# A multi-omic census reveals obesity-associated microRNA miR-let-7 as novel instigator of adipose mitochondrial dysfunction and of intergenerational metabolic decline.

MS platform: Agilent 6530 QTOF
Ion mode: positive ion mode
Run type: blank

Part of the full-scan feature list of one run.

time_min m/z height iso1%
6.54 487.171 2.0e3 -
6.54 393.241 1.2e3 -
6.54 443.305 1.1e3 -
6.55 471.176 2.5e3 35
6.55 331.219 1.3e3 -
6.55 716.121 9.3e2 -
6.55 261.134 9.0e2 -
6.55 309.139 1.5e3 -
6.55 332.331 1.2e3 -
6.56 100.156 2.5e3 -
6.56 309.133 1.6e3 -
6.56 147.078 1.3e3 -
6.56 173.078 1.3e3 -
6.56 378.216 9.1e2 -
6.56 396.261 7.5e2 -
6.56 369.236 9.6e2 -
6.56 144.036 8.9e2 -
6.56 447.345 8.6e2 -
6.57 852.540 1.2e3 -
6.57 182.965 1.1e3 -
6.57 413.270 9.9e2 -
6.57 409.231 9.7e2 -
6.57 482.223 9.0e2 -
6.57 239.151 7.6e2 -
6.57 406.208 1.4e3 -
6.57 465.162 8.4e2 -
6.58 360.352 2.5e3 -
6.58 443.294 1.2e3 -
6.58 261.129 1.0e3 -
6.58 959.963 1.5e3 -
6.58 327.199 9.6e2 -
6.58 466.208 7.3e2 -
6.59 331.222 1.9e3 31
6.59 288.253 1.7e3 -
6.59 191.179 1.5e3 -
6.59 688.402 1.3e3 -
6.59 806.462 1.2e3 60
6.59 457.165 1.1e3 -
6.59 693.358 1.1e3 -
6.59 195.123 1.1e3 -
6.59 367.209 8.6e2 -
6.59 135.116 8.5e2 -
6.60 329.224 1.4e3 -
6.60 173.083 1.2e3 -
6.60 319.222 1.1e3 -
6.60 353.230 8.9e2 -
6.60 405.298 8.5e2 -
6.60 717.510 8.5e2 -
6.60 430.913 8.4e2 -
6.60 483.206 7.9e2 -
6.60 353.342 7.3e2 -
6.61 614.445 7.6e2 -
6.61 458.274 1.4e3 -
6.61 194.142 7.3e2 -
6.62 122.092 2.3e3 -
6.62 411.243 1.0e3 -
6.62 455.306 1.3e3 -
6.62 500.375 9.1e2 -
6.62 409.237 7.8e2 -
6.63 312.362 1.8e3 -
6.63 244.192 1.3e3 -
6.63 219.139 3.3e3 -
6.64 458.278 1.3e3 -
6.64 353.222 2.0e3 -
6.64 243.128 9.1e2 -
6.64 328.245 8.0e2 -
6.65 395.255 1.6e3 -
6.65 508.269 1.1e3 -
6.65 182.190 9.4e2 -
6.66 104.038 8.9e2 -
6.66 217.105 2.2e3 -
6.66 351.209 1.8e3 -
6.66 293.180 1.7e3 -
6.66 333.203 1.6e3 -
6.66 172.095 1.2e3 -
6.66 341.161 8.4e2 -
6.66 354.236 7.7e2 -
6.67 284.305 1.2e3 -
6.67 205.150 1.1e3 -
6.67 353.217 3.1e3 -
6.67 297.241 1.9e3 -
6.67 521.267 1.3e3 -
6.67 391.282 1.1e3 -
6.67 457.164 8.1e2 -
6.67 182.975 7.7e2 -
6.68 191.179 2.7e3 -
6.68 333.282 1.5e3 -
6.68 205.153 1.3e3 -
6.68 195.125 1.3e3 -
6.68 538.276 8.0e2 -
6.68 135.115 7.8e2 -
6.68 407.216 7.8e2 -
6.68 468.417 2.8e3 40
6.68 104.107 1.7e3 -
6.68 186.981 9.8e2 -
6.68 273.165 8.9e2 -
6.68 209.185 8.3e2 -
6.68 249.185 8.0e2 -
6.69 353.337 9.9e2 -
6.69 459.282 7.4e2 -
